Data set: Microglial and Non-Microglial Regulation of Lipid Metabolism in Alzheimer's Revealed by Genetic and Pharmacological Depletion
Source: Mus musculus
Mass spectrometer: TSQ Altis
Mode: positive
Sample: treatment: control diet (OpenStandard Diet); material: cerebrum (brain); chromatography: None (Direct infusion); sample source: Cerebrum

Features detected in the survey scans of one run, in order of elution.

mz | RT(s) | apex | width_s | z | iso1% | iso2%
905.1 | 103 | 1.8e5 | 4 | - | - | -
635.9 | 103 | 1.5e5 | 6 | - | - | -
710.2 | 103 | 5.5e5 | 6 | - | - | -
911.1 | 103 | 1.9e5 | 8 | - | - | -
672.8 | 104 | 3.2e5 | 7 | - | - | -
929.0 | 104 | 2.1e5 | 18 | - | - | -
720.2 | 104 | 1.5e5 | 5 | - | - | -
651.0 | 104 | 1.5e5 | 6 | - | - | -
749.8 | 105 | 5.4e5 | 11 | - | - | -
879.2 | 105 | 2.6e5 | 10 | - | - | -
973.5 | 105 | 2.2e5 | 8 | - | - | -
936.0 | 105 | 2.1e5 | 13 | - | - | -
977.4 | 106 | 3.4e5 | 8 | - | - | -
925.3 | 106 | 2.4e5 | 6 | - | - | -
872.9 | 106 | 2.2e5 | 10 | - | - | -
940.3 | 106 | 2.0e5 | 18 | - | - | -
708.1 | 107 | 2.8e5 | 4 | - | - | -
862.2 | 107 | 1.8e5 | 5 | - | - | -
861.2 | 107 | 1.7e5 | 10 | - | - | -
640.9 | 107 | 1.2e5 | 7 | - | - | -
628.4 | 107 | 2.1e5 | 8 | - | - | -
824.8 | 108 | 3.2e5 | 4 | - | - | -
886.3 | 108 | 2.6e5 | 7 | - | - | -
601.1 | 108 | 2.4e5 | 10 | - | - | -
998.5 | 108 | 2.1e5 | 6 | - | - | -
995.0 | 108 | 2.0e5 | 10 | - | - | -
652.3 | 108 | 1.8e5 | 19 | - | - | -
614.3 | 108 | 1.5e5 | 3 | - | - | -
887.6 | 109 | 2.7e5 | 18 | - | - | -
949.2 | 109 | 1.9e5 | 10 | - | - | -
867.8 | 109 | 1.8e5 | 10 | - | - | -
691.5 | 110 | 4.1e5 | 6 | - | - | -
719.1 | 110 | 2.1e5 | 7 | - | - | -
962.2 | 110 | 2.1e5 | 7 | - | - | -
873.8 | 111 | 2.8e5 | 8 | - | - | -
824.1 | 111 | 2.7e5 | 9 | - | - | -
941.0 | 111 | 2.3e5 | 26 | - | - | -
883.5 | 111 | 2.1e5 | 6 | - | - | -
619.5 | 111 | 1.8e5 | 14 | - | - | -
728.4 | 111 | 3.4e5 | 11 | - | - | -
